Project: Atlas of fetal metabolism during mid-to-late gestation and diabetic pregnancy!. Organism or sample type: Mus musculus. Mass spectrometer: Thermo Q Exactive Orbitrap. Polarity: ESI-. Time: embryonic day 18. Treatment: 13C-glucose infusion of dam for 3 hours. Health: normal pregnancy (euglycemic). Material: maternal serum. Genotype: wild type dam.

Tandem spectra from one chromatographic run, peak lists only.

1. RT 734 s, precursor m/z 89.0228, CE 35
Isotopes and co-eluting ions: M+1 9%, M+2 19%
58.029	2
71.012	2
73.010	3
74.888	2
87.007	3
89.023	100

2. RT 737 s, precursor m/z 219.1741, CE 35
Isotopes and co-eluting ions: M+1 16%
99.970	1
145.096	1
145.976	1
215.034	2
219.174	100

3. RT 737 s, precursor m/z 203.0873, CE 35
111.987	13
115.909	8
129.998	100
131.904	5
143.081	5
157.034	5
183.061	27
186.060	22
201.072	9
203.088	82

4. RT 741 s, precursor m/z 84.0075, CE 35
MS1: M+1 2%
56.608	96
66.724	87
71.719	96
82.219	100

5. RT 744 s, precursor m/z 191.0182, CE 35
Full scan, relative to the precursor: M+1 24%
85.028	29
87.007	49
111.007	100
112.010	10
129.018	7
191.018	5

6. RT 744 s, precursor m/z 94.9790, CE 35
76.968	100
94.979	68

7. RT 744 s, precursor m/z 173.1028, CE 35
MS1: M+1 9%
131.081	100
154.946	8
173.103	5

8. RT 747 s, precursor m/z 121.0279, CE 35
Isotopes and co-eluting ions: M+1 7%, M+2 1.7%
63.036	6
68.071	7
93.033	31
94.991	91
121.028	100

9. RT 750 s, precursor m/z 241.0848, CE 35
52.970	11
92.076	11
132.933	11
137.943	14
145.097	100
225.025	17
232.970	13

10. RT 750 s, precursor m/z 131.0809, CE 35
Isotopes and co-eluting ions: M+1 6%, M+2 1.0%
59.012	2
66.027	1
85.028	1
87.044	4
131.081	100

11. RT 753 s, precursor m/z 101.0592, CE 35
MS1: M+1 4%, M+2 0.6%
56.994	96
60.992	59
99.041	5
101.059	100

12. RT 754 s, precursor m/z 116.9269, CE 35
60.992	10
72.968	6
73.028	6
74.992	3
88.006	1
99.924	17
116.927	100

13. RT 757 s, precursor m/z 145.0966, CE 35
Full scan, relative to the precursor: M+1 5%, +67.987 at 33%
56.994	8
60.992	1
71.886	1
83.049	2
100.924	1
100.984	2
101.059	3
141.137	1
145.097	100

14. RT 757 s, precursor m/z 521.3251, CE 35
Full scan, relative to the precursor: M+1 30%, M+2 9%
131.081	35
173.103	100

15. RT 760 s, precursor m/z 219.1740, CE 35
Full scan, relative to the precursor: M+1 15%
219.083	1
219.139	1
219.174	100
219.219	1
219.253	1

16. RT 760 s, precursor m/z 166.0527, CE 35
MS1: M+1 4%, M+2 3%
68.994	16
79.956	36
80.964	3
122.966	3
166.053	100

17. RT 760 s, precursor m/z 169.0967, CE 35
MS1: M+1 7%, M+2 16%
71.012	6
125.095	15
169.097	100

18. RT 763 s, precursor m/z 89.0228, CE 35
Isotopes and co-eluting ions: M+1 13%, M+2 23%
71.012	3
73.010	3
75.961	2
87.007	3
89.023	100

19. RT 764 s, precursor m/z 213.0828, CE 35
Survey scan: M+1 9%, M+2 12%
83.060	5
126.987	17
129.998	5
144.998	5
150.050	12
154.009	6
196.056	100
197.058	6
213.083	11

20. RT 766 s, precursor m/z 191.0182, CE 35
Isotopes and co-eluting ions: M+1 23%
85.028	32
87.007	53
88.010	5
111.007	100
112.010	11
129.017	6
191.018	7

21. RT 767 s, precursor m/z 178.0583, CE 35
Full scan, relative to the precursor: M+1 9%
56.945	52
90.922	69
90.970	59
134.971	100
136.141	65
161.043	90

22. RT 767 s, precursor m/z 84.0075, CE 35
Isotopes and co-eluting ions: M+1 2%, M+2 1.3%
53.948	79
55.366	85
57.045	100
59.077	87

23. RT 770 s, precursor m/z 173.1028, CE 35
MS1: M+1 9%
131.081	100
154.946	8
173.103	4

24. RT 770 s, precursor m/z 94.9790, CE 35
76.968	100
94.979	69

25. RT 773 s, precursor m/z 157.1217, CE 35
74.992	19
75.993	4
78.957	5
90.970	95
113.059	7
116.927	4
157.122	100

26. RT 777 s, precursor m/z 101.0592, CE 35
56.994	100
60.992	63
99.041	6
101.059	83

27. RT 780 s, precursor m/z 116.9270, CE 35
60.992	16
72.968	6
73.028	7
74.992	4
80.927	1
93.046	1
99.924	15
116.927	100

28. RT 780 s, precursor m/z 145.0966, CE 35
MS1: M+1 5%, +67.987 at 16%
56.994	33
58.929	2
60.992	5
71.049	3
83.048	7
100.984	6
101.059	6
145.097	100

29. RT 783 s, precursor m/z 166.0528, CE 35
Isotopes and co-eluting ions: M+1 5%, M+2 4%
68.994	12
79.956	34
80.963	3
122.031	1
122.966	5
140.977	3
166.053	100

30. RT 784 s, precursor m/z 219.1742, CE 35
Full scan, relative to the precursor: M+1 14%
78.957	1
219.174	100
